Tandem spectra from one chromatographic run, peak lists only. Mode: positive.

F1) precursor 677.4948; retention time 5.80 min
87.037 : 11 | 89.055 : 8 | 99.076 : 15 | 101.092 : 11 | 108.082 : 33 | 115.072 : 26 | 117.087 : 70 | 137.104 : 56 | 146.104 : 8 | 157.122 : 24 | 159.135 : 18 | 166.124 : 39 | 175.131 : 73 | 176.127 : 12 | 195.149 : 11 | 204.155 : 40 | 217.179 : 10 | 231.159 : 7 | 233.174 : 47 | 262.197 : 14 | 291.214 : 17 | 337.105 : 51 | 338.107 : 11 | 349.258 : 9 | 365.140 : 100 | 366.145 : 20 | 425.312 : 12 | 675.483 : 12

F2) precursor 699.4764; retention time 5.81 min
81.025 : 2 | 101.092 : 2 | 115.070 : 2 | 117.086 : 3 | 133.079 : 2 | 138.051 : 2 | 157.104 : 2 | 159.135 : 5 | 175.134 : 2 | 186.123 : 2 | 215.145 : 3 | 217.180 : 2 | 233.177 : 3 | 236.166 : 1 | 265.212 : 1 | 273.181 : 2 | 331.735 : 1 | 337.105 : 2 | 389.250 : 1 | 515.344 : 1 | 696.958 : 3 | 697.205 : 2 | 697.450 : 3 | 697.500 : 4 | 697.557 : 2 | 697.624 : 2 | 697.846 : 4 | 699.476 : 100

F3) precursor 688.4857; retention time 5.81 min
81.025 : 27 | 99.076 : 15 | 101.091 : 14 | 115.070 : 23 | 117.086 : 50 | 157.099 : 17 | 157.120 : 13 | 159.136 : 16 | 175.132 : 33 | 185.112 : 15 | 186.122 : 60 | 214.134 : 13 | 215.144 : 63 | 233.173 : 28 | 244.166 : 50 | 273.186 : 28 | 291.218 : 9 | 302.205 : 12 | 331.215 : 11 | 389.252 : 10 | 447.295 : 30 | 505.340 : 17 | 563.370 : 11 | 621.416 : 15 | 679.470 : 14 | 685.489 : 12 | 686.452 : 100 | 686.953 : 60

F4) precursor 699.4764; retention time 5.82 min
99.076 : 2 | 103.070 : 1 | 159.132 : 2 | 167.139 : 2 | 175.132 : 4 | 178.124 : 1 | 186.123 : 3 | 215.145 : 2 | 217.183 : 2 | 233.174 : 2 | 236.173 : 2 | 273.181 : 1 | 283.161 : 1 | 313.199 : 1 | 337.098 : 1 | 389.253 : 1 | 696.031 : 1 | 696.096 : 1 | 696.480 : 2 | 696.995 : 2 | 697.195 : 3 | 697.441 : 3 | 697.464 : 2 | 697.513 : 3 | 697.637 : 1 | 697.831 : 3 | 697.949 : 1 | 699.477 : 100

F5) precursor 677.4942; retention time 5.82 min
87.038 : 9 | 99.078 : 14 | 101.092 : 5 | 108.081 : 30 | 115.072 : 21 | 117.087 : 45 | 133.085 : 9 | 137.103 : 26 | 157.119 : 8 | 159.138 : 10 | 166.125 : 17 | 173.111 : 5 | 175.131 : 60 | 176.131 : 6 | 204.154 : 18 | 219.159 : 5 | 233.175 : 43 | 234.175 : 10 | 262.193 : 15 | 291.224 : 14 | 292.219 : 6 | 309.230 : 5 | 337.106 : 46 | 349.260 : 6 | 365.135 : 100 | 366.139 : 16 | 675.428 : 8 | 675.484 : 12

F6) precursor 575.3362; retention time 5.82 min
85.094 : 2 | 175.131 : 2 | 177.113 : 3 | 205.158 : 2 | 210.111 : 3 | 221.114 : 3 | 233.179 : 2 | 253.081 : 11 | 261.108 : 5 | 272.095 : 2 | 277.222 : 2 | 289.214 : 2 | 335.205 : 2 | 337.101 : 7 | 338.116 : 4 | 365.133 : 2 | 377.206 : 11 | 378.213 : 4 | 427.293 : 2 | 437.242 : 3 | 451.210 : 24 | 452.214 : 6 | 452.248 : 2 | 453.213 : 3 | 555.416 : 2 | 572.416 : 14 | 573.412 : 10 | 575.336 : 100

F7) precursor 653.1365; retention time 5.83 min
81.027 : 3 | 99.075 : 4 | 108.081 : 12 | 117.087 : 13 | 137.106 : 3 | 157.100 : 2 | 166.125 : 8 | 175.132 : 8 | 186.124 : 4 | 195.145 : 2 | 195.804 : 5 | 196.144 : 3 | 206.135 : 4 | 215.152 : 4 | 217.180 : 2 | 233.174 : 9 | 259.845 : 4 | 273.194 : 2 | 291.215 : 3 | 302.209 : 2 | 337.105 : 100 | 338.109 : 14 | 389.258 : 2 | 447.295 : 5 | 505.338 : 3 | 563.383 : 3 | 621.423 : 2 | 651.445 : 3

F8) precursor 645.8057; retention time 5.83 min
87.044 : 17 | 99.076 : 14 | 101.092 : 17 | 108.083 : 52 | 115.074 : 38 | 117.087 : 58 | 118.089 : 18 | 137.102 : 17 | 157.121 : 21 | 159.139 : 28 | 166.124 : 19 | 175.128 : 66 | 176.137 : 13 | 224.166 : 13 | 233.176 : 62 | 234.176 : 14 | 291.196 : 25 | 317.162 : 16 | 337.104 : 94 | 350.279 : 22 | 367.268 : 17 | 425.321 : 13 | 625.471 : 18 | 642.421 : 86 | 642.928 : 100 | 643.424 : 49 | 643.469 : 36 | 643.591 : 21

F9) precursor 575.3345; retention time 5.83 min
81.021 : 12 | 138.053 : 8 | 143.105 : 10 | 157.098 : 9 | 185.117 : 9 | 220.110 : 9 | 221.075 : 10 | 221.115 : 10 | 223.129 : 9 | 265.137 : 13 | 311.128 : 9 | 319.147 : 11 | 337.101 : 27 | 365.135 : 11 | 377.205 : 17 | 378.133 : 9 | 392.217 : 12 | 395.235 : 10 | 423.351 : 10 | 443.275 : 9 | 451.211 : 36 | 464.335 : 9 | 557.399 : 11 | 572.024 : 13 | 572.399 : 23 | 573.351 : 12 | 573.401 : 25 | 575.334 : 100

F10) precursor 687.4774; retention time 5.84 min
81.026 : 63 | 99.077 : 45 | 115.072 : 48 | 117.088 : 51 | 156.090 : 40 | 157.100 : 42 | 157.119 : 39 | 159.135 : 33 | 175.132 : 54 | 185.117 : 67 | 186.120 : 99 | 214.137 : 63 | 215.144 : 72 | 217.180 : 39 | 233.173 : 39 | 243.157 : 44 | 244.163 : 67 | 273.186 : 50 | 291.221 : 39 | 389.266 : 28 | 447.294 : 71 | 505.334 : 41 | 563.384 : 32 | 679.459 : 46 | 684.449 : 100 | 684.953 : 93 | 685.460 : 50 | 685.510 : 35

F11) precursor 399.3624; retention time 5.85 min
95.079 : 22 | 116.965 : 14 | 123.081 : 17 | 147.115 : 23 | 151.150 : 20 | 159.114 : 31 | 160.115 : 17 | 163.067 : 15 | 165.158 : 12 | 189.166 : 21 | 193.194 : 20 | 199.072 : 12 | 206.120 : 32 | 219.204 : 14 | 220.136 : 15 | 244.134 : 12 | 246.200 : 12 | 260.126 : 27 | 262.138 : 23 | 276.211 : 12 | 367.126 : 13 | 377.001 : 23 | 378.002 : 21 | 381.354 : 66 | 382.177 : 16 | 382.368 : 33 | 397.353 : 30 | 399.365 : 100

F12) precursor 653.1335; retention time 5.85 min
99.076 : 4 | 108.082 : 8 | 115.072 : 3 | 117.087 : 11 | 137.102 : 9 | 157.120 : 4 | 159.135 : 4 | 166.126 : 6 | 175.129 : 10 | 186.120 : 5 | 195.148 : 3 | 204.158 : 2 | 215.153 : 3 | 233.172 : 7 | 244.164 : 4 | 273.188 : 4 | 291.216 : 2 | 302.204 : 2 | 337.105 : 100 | 338.108 : 11 | 389.250 : 4 | 447.295 : 3 | 563.370 : 3 | 621.418 : 3 | 651.420 : 3 | 651.464 : 2

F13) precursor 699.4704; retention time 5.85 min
101.093 : 3 | 117.086 : 7 | 133.082 : 2 | 159.136 : 5 | 161.117 : 2 | 175.133 : 6 | 207.148 : 3 | 217.175 : 7 | 262.188 : 2 | 273.192 : 3 | 329.193 : 2 | 337.104 : 4 | 338.110 : 2 | 355.295 : 2 | 688.999 : 2 | 695.536 : 2 | 696.494 : 2 | 696.564 : 3 | 696.958 : 10 | 697.126 : 3 | 697.210 : 3 | 697.465 : 7 | 697.513 : 4 | 697.625 : 6 | 697.701 : 8 | 697.836 : 5 | 697.960 : 4 | 699.474 : 100

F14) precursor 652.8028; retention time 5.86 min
87.039 : 5 | 101.094 : 3 | 108.082 : 8 | 117.085 : 10 | 137.104 : 11 | 157.120 : 3 | 159.136 : 3 | 166.125 : 9 | 175.133 : 5 | 177.116 : 3 | 185.113 : 3 | 186.121 : 5 | 195.147 : 7 | 195.805 : 3 | 206.143 : 3 | 215.148 : 10 | 224.168 : 3 | 233.176 : 7 | 273.188 : 6 | 302.208 : 3 | 337.104 : 100 | 338.107 : 17 | 339.117 : 2 | 447.290 : 3 | 505.330 : 3 | 563.373 : 3 | 564.381 : 3 | 621.412 : 4

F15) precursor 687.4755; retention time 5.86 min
87.037 : 6 | 101.090 : 26 | 115.073 : 9 | 117.086 : 30 | 156.095 : 8 | 175.132 : 12 | 185.115 : 17 | 186.120 : 12 | 214.135 : 20 | 215.144 : 8 | 217.179 : 11 | 219.152 : 6 | 243.155 : 8 | 261.842 : 8 | 272.180 : 11 | 273.185 : 13 | 295.011 : 9 | 329.198 : 7 | 445.278 : 9 | 505.325 : 7 | 563.382 : 6 | 662.448 : 6 | 679.450 : 11 | 684.453 : 100 | 684.953 : 73 | 685.456 : 58 | 685.525 : 6 | 685.946 : 21

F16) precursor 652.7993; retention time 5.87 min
81.027 : 5 | 99.076 : 2 | 101.089 : 4 | 108.081 : 12 | 115.069 : 4 | 117.088 : 10 | 137.105 : 10 | 157.102 : 5 | 166.127 : 8 | 175.130 : 11 | 186.125 : 7 | 195.146 : 4 | 195.805 : 5 | 206.136 : 3 | 215.147 : 4 | 233.177 : 5 | 244.154 : 2 | 255.154 : 3 | 273.195 : 2 | 337.105 : 100 | 338.109 : 18 | 389.254 : 5 | 447.292 : 3 | 505.342 : 4 | 563.381 : 5 | 621.416 : 2 | 649.455 : 5 | 650.452 : 4

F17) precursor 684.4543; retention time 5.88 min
81.024 : 14 | 99.076 : 6 | 117.086 : 7 | 133.085 : 11 | 156.081 : 4 | 166.084 : 4 | 173.118 : 4 | 175.130 : 8 | 185.116 : 12 | 186.121 : 8 | 217.183 : 12 | 233.175 : 9 | 297.025 : 10 | 337.109 : 6 | 365.133 : 11 | 366.140 : 9 | 367.148 : 10 | 389.266 : 4 | 447.293 : 4 | 534.392 : 4 | 673.470 : 5 | 680.435 : 9 | 680.935 : 16 | 681.440 : 23 | 681.518 : 8 | 682.480 : 6 | 682.836 : 5 | 684.454 : 100

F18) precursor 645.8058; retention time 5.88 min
79.060 : 10 | 81.024 : 9 | 87.039 : 19 | 99.077 : 40 | 101.091 : 32 | 108.081 : 52 | 115.073 : 18 | 117.086 : 100 | 118.090 : 15 | 133.086 : 11 | 137.104 : 42 | 141.125 : 9 | 157.118 : 20 | 159.135 : 39 | 175.132 : 96 | 204.153 : 12 | 233.176 : 43 | 245.078 : 9 | 262.220 : 12 | 291.217 : 18 | 309.234 : 11 | 321.288 : 10 | 337.102 : 62 | 407.303 : 10 | 483.354 : 16 | 606.358 : 9 | 642.930 : 17 | 643.462 : 20

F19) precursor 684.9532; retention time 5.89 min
81.028 : 8 | 87.040 : 6 | 89.054 : 13 | 101.091 : 9 | 159.134 : 16 | 161.118 : 8 | 175.129 : 8 | 177.112 : 13 | 189.119 : 8 | 207.149 : 7 | 217.175 : 7 | 221.134 : 7 | 297.029 : 15 | 315.036 : 9 | 367.133 : 7 | 681.386 : 7 | 681.449 : 20 | 681.525 : 17 | 681.949 : 9 | 682.460 : 12 | 682.536 : 12 | 682.614 : 8 | 682.833 : 13 | 682.963 : 9 | 683.035 : 13 | 683.230 : 14 | 683.445 : 30 | 684.954 : 100

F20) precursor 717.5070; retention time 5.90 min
81.026 : 35 | 99.076 : 23 | 101.091 : 37 | 117.088 : 64 | 159.136 : 47 | 175.131 : 100 | 177.110 : 22 | 186.123 : 55 | 206.138 : 37 | 215.145 : 84 | 217.178 : 30 | 233.173 : 40 | 244.162 : 53 | 264.179 : 25 | 273.186 : 59 | 302.208 : 45 | 389.253 : 24 | 390.263 : 24 | 447.294 : 44 | 505.339 : 19 | 621.413 : 26 | 714.475 : 25 | 715.043 : 20 | 715.249 : 54 | 715.463 : 51 | 715.531 : 52 | 715.646 : 31 | 715.843 : 35

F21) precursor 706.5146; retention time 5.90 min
99.074 : 15 | 101.091 : 24 | 108.080 : 27 | 115.070 : 19 | 117.086 : 72 | 137.105 : 33 | 159.138 : 22 | 166.088 : 18 | 166.125 : 33 | 175.131 : 87 | 195.149 : 14 | 204.153 : 25 | 207.146 : 13 | 217.179 : 13 | 224.172 : 12 | 233.079 : 13 | 233.174 : 49 | 262.197 : 29 | 291.215 : 22 | 337.104 : 32 | 338.112 : 13 | 365.138 : 100 | 366.137 : 25 | 702.954 : 49 | 703.461 : 35 | 703.522 : 29 | 703.960 : 18 | 704.538 : 19

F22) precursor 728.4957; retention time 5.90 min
101.093 : 4 | 117.087 : 6 | 178.126 : 3 | 186.121 : 3 | 215.142 : 3 | 233.178 : 3 | 236.161 : 2 | 244.164 : 4 | 283.056 : 2 | 337.105 : 38 | 338.118 : 6 | 413.272 : 3 | 429.273 : 2 | 505.343 : 3 | 534.799 : 2 | 685.436 : 3 | 723.323 : 2 | 724.389 : 2 | 724.461 : 5 | 724.655 : 2 | 724.969 : 16 | 725.466 : 11 | 725.540 : 5 | 725.974 : 3 | 726.028 : 2 | 726.424 : 2 | 726.526 : 4 | 728.498 : 100

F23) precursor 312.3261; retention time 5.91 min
105.028 : 3 | 116.105 : 4 | 129.069 : 3 | 135.110 : 3 | 139.071 : 3 | 149.056 : 20 | 153.095 : 3 | 163.142 : 3 | 171.975 : 5 | 177.172 : 3 | 183.100 : 3 | 184.118 : 2 | 185.071 : 2 | 229.166 : 2 | 260.095 : 3 | 285.217 : 3 | 295.915 : 4 | 302.190 : 3 | 310.350 : 10 | 312.326 : 100

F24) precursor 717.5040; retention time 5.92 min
81.026 : 32 | 99.074 : 21 | 101.092 : 16 | 115.072 : 19 | 117.087 : 78 | 157.101 : 19 | 159.140 : 13 | 175.132 : 30 | 186.123 : 100 | 215.146 : 52 | 233.170 : 21 | 244.165 : 77 | 273.185 : 35 | 302.207 : 34 | 302.706 : 14 | 331.224 : 23 | 389.255 : 42 | 447.295 : 45 | 621.424 : 18 | 622.410 : 14 | 679.459 : 13 | 680.461 : 13 | 714.597 : 15 | 714.988 : 13 | 715.490 : 31 | 715.656 : 15 | 715.847 : 16 | 717.499 : 16

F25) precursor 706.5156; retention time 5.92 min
87.039 : 11 | 99.077 : 22 | 101.091 : 28 | 108.080 : 36 | 115.070 : 47 | 117.086 : 80 | 137.104 : 26 | 157.119 : 17 | 166.125 : 28 | 167.134 : 11 | 175.132 : 100 | 195.150 : 33 | 204.155 : 52 | 233.174 : 91 | 234.174 : 14 | 262.195 : 47 | 271.197 : 12 | 291.214 : 47 | 337.106 : 29 | 349.259 : 12 | 365.136 : 95 | 425.312 : 22 | 484.358 : 10 | 702.451 : 10 | 702.953 : 52 | 703.457 : 38 | 703.533 : 29 | 704.559 : 12

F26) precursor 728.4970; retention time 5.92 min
117.088 : 4 | 159.137 : 3 | 161.115 : 1 | 175.131 : 2 | 177.112 : 2 | 217.183 : 2 | 233.175 : 2 | 273.183 : 1 | 281.188 : 1 | 331.210 : 2 | 337.105 : 23 | 338.109 : 5 | 421.336 : 1 | 447.293 : 1 | 505.333 : 1 | 621.416 : 2 | 685.441 : 2 | 686.450 : 1 | 712.208 : 2 | 724.472 : 3 | 724.964 : 10 | 725.040 : 1 | 725.466 : 7 | 725.968 : 2 | 726.027 : 3 | 726.504 : 2 | 726.560 : 1 | 728.498 : 100

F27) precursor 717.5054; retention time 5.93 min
81.024 : 38 | 101.091 : 18 | 115.071 : 51 | 117.088 : 81 | 157.103 : 33 | 175.131 : 38 | 177.120 : 16 | 186.121 : 87 | 215.144 : 100 | 233.175 : 35 | 244.166 : 92 | 273.185 : 38 | 302.210 : 26 | 302.711 : 18 | 313.199 : 19 | 331.227 : 19 | 389.251 : 63 | 445.278 : 17 | 447.293 : 62 | 448.308 : 20 | 505.331 : 37 | 563.377 : 47 | 619.406 : 17 | 621.419 : 31 | 622.423 : 21 | 679.461 : 41 | 715.452 : 26 | 715.521 : 30

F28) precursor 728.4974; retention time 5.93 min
81.026 : 1 | 99.078 : 1 | 117.085 : 1 | 159.133 : 1 | 175.131 : 1 | 186.123 : 2 | 215.144 : 2 | 217.186 : 1 | 236.166 : 1 | 244.167 : 1 | 273.184 : 1 | 337.100 : 3 | 338.108 : 1 | 365.139 : 1 | 389.251 : 2 | 415.359 : 1 | 505.341 : 1 | 627.362 : 1 | 680.471 : 1 | 724.463 : 1 | 724.654 : 1 | 724.965 : 2 | 725.472 : 4 | 725.524 : 1 | 726.015 : 1 | 726.519 : 3 | 726.851 : 1 | 728.496 : 100

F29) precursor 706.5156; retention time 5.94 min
87.039 : 20 | 99.075 : 18 | 101.091 : 20 | 108.082 : 57 | 115.072 : 13 | 117.087 : 95 | 118.092 : 15 | 137.103 : 48 | 157.121 : 18 | 159.135 : 23 | 166.126 : 40 | 175.132 : 100 | 176.135 : 15 | 204.152 : 48 | 233.176 : 77 | 262.188 : 14 | 291.219 : 28 | 292.219 : 10 | 309.229 : 10 | 337.105 : 10 | 365.136 : 58 | 366.142 : 26 | 367.266 : 20 | 425.309 : 13 | 541.393 : 17 | 702.946 : 17 | 703.459 : 26 | 703.502 : 15

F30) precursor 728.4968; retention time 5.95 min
101.090 : 1 | 159.138 : 1 | 175.130 : 1 | 180.076 : 1 | 186.126 : 1 | 206.134 : 1 | 215.143 : 1 | 232.123 : 1 | 265.192 : 1 | 302.204 : 1 | 331.224 : 1 | 337.107 : 2 | 389.252 : 1 | 505.337 : 1 | 563.378 : 1 | 621.421 : 1 | 724.464 : 2 | 724.966 : 2 | 725.396 : 1 | 725.463 : 3 | 725.521 : 1 | 725.561 : 1 | 725.968 : 1 | 726.021 : 2 | 726.520 : 4 | 728.496 : 100

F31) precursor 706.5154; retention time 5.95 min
87.038 : 21 | 99.077 : 29 | 101.091 : 39 | 108.082 : 54 | 115.073 : 19 | 117.087 : 84 | 137.103 : 45 | 157.120 : 24 | 159.136 : 18 | 166.126 : 54 | 175.131 : 100 | 195.145 : 15 | 204.153 : 57 | 215.165 : 12 | 224.170 : 10 | 233.174 : 95 | 234.176 : 10 | 262.197 : 27 | 291.218 : 18 | 320.235 : 9 | 365.137 : 34 | 366.138 : 15 | 367.260 : 10 | 425.308 : 9 | 483.352 : 12 | 702.954 : 15 | 703.480 : 13 | 704.546 : 11

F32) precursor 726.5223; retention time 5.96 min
101.092 : 26 | 117.089 : 35 | 159.136 : 27 | 175.130 : 99 | 185.114 : 61 | 186.123 : 27 | 215.144 : 22 | 217.183 : 52 | 273.191 : 43 | 337.101 : 34 | 338.103 : 19 | 365.142 : 25 | 418.294 : 21 | 505.336 : 23 | 525.868 : 21 | 601.416 : 21 | 686.421 : 20 | 723.530 : 36 | 723.571 : 30 | 723.649 : 22 | 723.835 : 61 | 723.897 : 21 | 724.052 : 66 | 724.252 : 50 | 724.470 : 100 | 724.540 : 55 | 724.966 : 35 | 726.521 : 67

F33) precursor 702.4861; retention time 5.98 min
81.025 : 27 | 87.038 : 42 | 99.075 : 21 | 101.094 : 50 | 108.079 : 23 | 115.071 : 31 | 117.088 : 66 | 124.080 : 16 | 137.102 : 58 | 157.098 : 20 | 157.118 : 21 | 159.136 : 37 | 166.125 : 48 | 175.130 : 100 | 176.136 : 17 | 204.151 : 39 | 217.181 : 18 | 229.141 : 25 | 233.173 : 48 | 258.167 : 17 | 262.193 : 36 | 291.218 : 52 | 337.106 : 45 | 365.138 : 56 | 425.317 : 21 | 699.485 : 30 | 700.449 : 23 | 700.835 : 21

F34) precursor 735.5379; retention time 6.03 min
81.067 : 10 | 101.093 : 9 | 108.078 : 9 | 115.071 : 10 | 117.088 : 68 | 137.104 : 11 | 145.120 : 29 | 146.109 : 9 | 159.134 : 17 | 160.139 : 12 | 166.128 : 20 | 175.130 : 30 | 204.152 : 21 | 207.146 : 10 | 217.181 : 20 | 224.171 : 11 | 233.172 : 38 | 262.194 : 35 | 283.262 : 8 | 289.214 : 15 | 291.215 : 16 | 337.105 : 10 | 425.342 : 13 | 732.532 : 10 | 732.800 : 13 | 732.861 : 11 | 733.053 : 20 | 733.543 : 100

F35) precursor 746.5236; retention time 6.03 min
99.078 : 21 | 117.087 : 42 | 133.082 : 18 | 157.100 : 20 | 159.134 : 34 | 175.133 : 19 | 177.113 : 19 | 186.129 : 21 | 215.145 : 56 | 233.173 : 15 | 244.165 : 39 | 273.187 : 25 | 302.207 : 23 | 302.712 : 24 | 350.266 : 16 | 389.240 : 16 | 445.280 : 14 | 447.297 : 33 | 448.300 : 22 | 505.338 : 25 | 563.373 : 20 | 577.444 : 29 | 622.421 : 17 | 680.459 : 14 | 737.508 : 16 | 738.513 : 15 | 743.564 : 100 | 744.564 : 81

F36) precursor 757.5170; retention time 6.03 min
103.072 : 2 | 176.130 : 3 | 207.143 : 3 | 215.145 : 6 | 217.182 : 5 | 229.170 : 2 | 233.181 : 5 | 236.170 : 4 | 259.165 : 3 | 275.219 : 3 | 302.229 : 3 | 323.733 : 3 | 445.236 : 6 | 447.288 : 2 | 494.360 : 2 | 560.293 : 2 | 718.523 : 2 | 720.494 : 2 | 753.495 : 4 | 753.844 : 3 | 754.493 : 5 | 755.051 : 3 | 755.503 : 16 | 755.554 : 12 | 755.601 : 14 | 755.835 : 11 | 755.988 : 4 | 757.519 : 100

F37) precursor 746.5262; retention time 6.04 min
81.027 : 30 | 99.074 : 25 | 101.091 : 28 | 115.072 : 50 | 117.086 : 74 | 159.138 : 29 | 175.132 : 52 | 186.123 : 100 | 206.135 : 22 | 215.144 : 97 | 217.179 : 20 | 233.173 : 45 | 244.164 : 73 | 273.186 : 97 | 291.217 : 32 | 302.207 : 25 | 302.710 : 26 | 331.224 : 55 | 389.250 : 52 | 447.294 : 38 | 503.320 : 20 | 505.337 : 40 | 563.380 : 44 | 577.447 : 54 | 621.413 : 38 | 679.466 : 37 | 743.568 : 42 | 744.561 : 25

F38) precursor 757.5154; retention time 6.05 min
99.043 : 1 | 99.076 : 2 | 117.085 : 4 | 137.112 : 1 | 159.131 : 2 | 186.124 : 2 | 207.152 : 1 | 215.139 : 1 | 221.089 : 1 | 233.173 : 1 | 273.190 : 2 | 283.260 : 1 | 365.136 : 2 | 445.246 : 2 | 447.301 : 2 | 461.299 : 2 | 564.360 : 2 | 621.376 : 1 | 621.414 : 1 | 622.430 : 2 | 721.032 : 1 | 753.484 : 2 | 754.476 : 2 | 755.053 : 5 | 755.503 : 2 | 755.557 : 5 | 755.846 : 7 | 757.517 : 100

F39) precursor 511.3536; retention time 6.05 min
129.053 : 6 | 198.076 : 10 | 209.113 : 4 | 234.150 : 4 | 237.227 : 4 | 239.118 : 5 | 240.119 : 5 | 242.072 : 4 | 242.131 : 4 | 269.131 : 3 | 299.136 : 4 | 310.208 : 3 | 315.136 : 23 | 316.125 : 4 | 335.191 : 4 | 355.199 : 9 | 356.206 : 11 | 372.203 : 46 | 373.211 : 100 | 374.218 : 39 | 375.253 : 4 | 469.331 : 4 | 484.294 : 4 | 489.969 : 4 | 497.396 : 4 | 509.359 : 6 | 509.557 : 5 | 511.352 : 73

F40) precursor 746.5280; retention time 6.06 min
81.027 : 17 | 99.076 : 33 | 101.092 : 31 | 115.071 : 19 | 117.088 : 80 | 157.101 : 47 | 157.120 : 42 | 159.133 : 14 | 175.131 : 55 | 186.123 : 82 | 215.143 : 82 | 233.172 : 45 | 244.167 : 100 | 273.187 : 43 | 302.207 : 38 | 302.709 : 14 | 331.228 : 26 | 360.256 : 14 | 389.253 : 39 | 447.292 : 32 | 505.341 : 17 | 563.373 : 14 | 577.447 : 19 | 621.415 : 30 | 677.441 : 13 | 679.461 : 16 | 737.505 : 15 | 743.553 : 15

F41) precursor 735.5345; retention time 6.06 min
87.039 : 12 | 99.076 : 15 | 101.092 : 14 | 108.081 : 67 | 115.071 : 52 | 117.088 : 93 | 137.103 : 49 | 157.120 : 17 | 159.135 : 18 | 166.125 : 13 | 175.131 : 100 | 195.149 : 13 | 204.151 : 48 | 217.179 : 15 | 224.179 : 9 | 233.174 : 94 | 234.177 : 21 | 251.182 : 11 | 262.192 : 23 | 291.215 : 40 | 309.224 : 11 | 337.106 : 8 | 349.260 : 15 | 367.269 : 14 | 425.316 : 18 | 483.354 : 9 | 733.480 : 17 | 733.525 : 9

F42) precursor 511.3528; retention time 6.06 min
85.094 : 7 | 147.085 : 7 | 168.066 : 7 | 173.081 : 7 | 175.066 : 6 | 209.110 : 19 | 231.054 : 10 | 245.227 : 9 | 255.153 : 11 | 261.138 : 8 | 273.162 : 6 | 277.103 : 7 | 305.252 : 7 | 315.135 : 17 | 319.180 : 9 | 332.147 : 6 | 336.801 : 6 | 355.186 : 13 | 367.264 : 6 | 372.203 : 42 | 373.210 : 100 | 374.217 : 23 | 411.980 : 7 | 491.388 : 7 | 509.231 : 8 | 509.359 : 10 | 509.441 : 7 | 511.350 : 55

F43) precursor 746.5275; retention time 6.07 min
99.075 : 35 | 101.091 : 19 | 115.072 : 23 | 117.087 : 91 | 157.103 : 43 | 157.120 : 24 | 175.133 : 60 | 185.115 : 28 | 186.122 : 100 | 206.138 : 34 | 214.135 : 29 | 215.144 : 89 | 233.172 : 39 | 244.166 : 87 | 273.185 : 82 | 291.216 : 23 | 302.207 : 58 | 302.712 : 26 | 331.231 : 38 | 331.731 : 22 | 389.251 : 42 | 445.278 : 24 | 447.294 : 54 | 505.338 : 41 | 563.378 : 41 | 621.419 : 27 | 679.455 : 38 | 737.507 : 21

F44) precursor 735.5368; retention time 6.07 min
87.039 : 17 | 99.077 : 27 | 101.092 : 24 | 108.082 : 71 | 115.071 : 35 | 117.087 : 87 | 118.091 : 16 | 133.082 : 12 | 137.103 : 44 | 157.118 : 24 | 159.137 : 15 | 166.126 : 51 | 175.131 : 100 | 195.146 : 13 | 204.152 : 62 | 217.180 : 10 | 233.176 : 87 | 262.195 : 65 | 291.216 : 53 | 309.221 : 13 | 320.238 : 19 | 347.242 : 10 | 367.269 : 22 | 407.296 : 11 | 425.314 : 17 | 483.347 : 12 | 733.070 : 10 | 733.500 : 11

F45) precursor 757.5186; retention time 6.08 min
99.076 : 2 | 117.087 : 4 | 157.098 : 1 | 159.136 : 1 | 175.131 : 1 | 186.122 : 2 | 207.146 : 2 | 215.148 : 1 | 276.198 : 1 | 337.113 : 2 | 387.235 : 1 | 389.257 : 1 | 447.296 : 1 | 456.325 : 1 | 505.334 : 1 | 506.360 : 1 | 561.360 : 1 | 563.374 : 1 | 564.383 : 1 | 621.416 : 1 | 679.451 : 1 | 737.505 : 1 | 746.533 : 1 | 755.042 : 4 | 755.541 : 5 | 755.597 : 5 | 755.848 : 2 | 757.517 : 100

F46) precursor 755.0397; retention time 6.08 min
87.076 : 29 | 115.073 : 28 | 117.089 : 55 | 157.102 : 45 | 157.122 : 42 | 175.130 : 27 | 186.125 : 100 | 215.142 : 34 | 217.180 : 46 | 233.161 : 25 | 273.186 : 59 | 302.209 : 31 | 331.207 : 28 | 337.100 : 26 | 340.735 : 25 | 389.248 : 46 | 447.316 : 40 | 505.352 : 26 | 679.450 : 35 | 737.493 : 33 | 746.517 : 40 | 751.520 : 43 | 751.685 : 36 | 752.468 : 37 | 752.529 : 33 | 753.379 : 27 | 753.481 : 74 | 755.031 : 81

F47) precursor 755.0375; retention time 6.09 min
99.074 : 78 | 101.090 : 36 | 117.088 : 88 | 175.131 : 30 | 186.121 : 36 | 244.171 : 28 | 265.193 : 27 | 272.180 : 41 | 313.200 : 50 | 337.103 : 86 | 381.273 : 29 | 389.249 : 31 | 447.295 : 48 | 505.332 : 48 | 545.364 : 29 | 563.374 : 48 | 566.880 : 29 | 679.462 : 34 | 724.245 : 28 | 735.490 : 28 | 737.489 : 34 | 751.459 : 35 | 751.529 : 34 | 751.635 : 46 | 752.552 : 40 | 753.436 : 28 | 753.503 : 30 | 755.040 : 100

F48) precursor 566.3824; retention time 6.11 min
83.080 : 4 | 99.109 : 5 | 101.056 : 4 | 108.088 : 4 | 115.070 : 4 | 120.040 : 6 | 121.064 : 10 | 137.056 : 6 | 146.108 : 4 | 179.071 : 5 | 249.183 : 10 | 259.159 : 4 | 282.282 : 10 | 291.196 : 100 | 292.200 : 12 | 293.205 : 11 | 298.100 : 4 | 306.253 : 4 | 310.310 : 4 | 365.221 : 4 | 428.269 : 5 | 512.995 : 5 | 563.367 : 6 | 563.403 : 7 | 563.435 : 11 | 564.361 : 8 | 564.606 : 9 | 564.649 : 6

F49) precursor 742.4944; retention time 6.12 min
87.041 : 11 | 99.078 : 12 | 101.092 : 11 | 117.090 : 27 | 157.102 : 10 | 175.131 : 19 | 176.131 : 8 | 185.114 : 19 | 186.123 : 22 | 215.145 : 35 | 233.175 : 15 | 243.158 : 9 | 244.168 : 18 | 272.177 : 10 | 273.187 : 35 | 302.209 : 10 | 387.234 : 9 | 389.251 : 18 | 390.254 : 9 | 429.379 : 16 | 505.340 : 18 | 561.360 : 13 | 563.375 : 13 | 619.403 : 11 | 621.437 : 13 | 739.569 : 16 | 740.569 : 11 | 742.495 : 100

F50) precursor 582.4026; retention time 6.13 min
81.063 : 2 | 101.093 : 2 | 103.069 : 2 | 113.124 : 2 | 116.108 : 2 | 117.085 : 3 | 159.112 : 2 | 161.059 : 2 | 173.154 : 3 | 180.987 : 2 | 195.065 : 3 | 214.151 : 3 | 227.102 : 3 | 233.181 : 3 | 241.118 : 4 | 308.827 : 2 | 331.083 : 3 | 336.207 : 2 | 337.098 : 3 | 365.134 : 3 | 560.832 : 3 | 579.412 : 6 | 579.660 : 5 | 579.919 : 2 | 580.424 : 11 | 580.491 : 2 | 580.663 : 4 | 582.405 : 100

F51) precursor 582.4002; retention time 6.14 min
113.129 : 6 | 114.133 : 3 | 115.105 : 4 | 133.083 : 2 | 138.051 : 1 | 147.114 : 1 | 149.058 : 2 | 173.152 : 2 | 175.140 : 2 | 179.066 : 2 | 180.984 : 2 | 195.065 : 5 | 214.153 : 4 | 241.122 : 11 | 243.182 : 2 | 248.061 : 1 | 266.258 : 2 | 305.187 : 2 | 307.193 : 2 | 328.152 : 2 | 338.111 : 2 | 423.221 : 1 | 432.398 : 1 | 558.014 : 2 | 579.412 : 2 | 579.922 : 3 | 580.425 : 11 | 582.404 : 100

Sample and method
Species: Homo sapiens
MS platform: maXis
Study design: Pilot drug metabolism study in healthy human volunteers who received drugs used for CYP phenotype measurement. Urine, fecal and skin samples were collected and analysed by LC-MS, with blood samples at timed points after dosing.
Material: skin
Clinical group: healthy
Study: DrugMetabolism
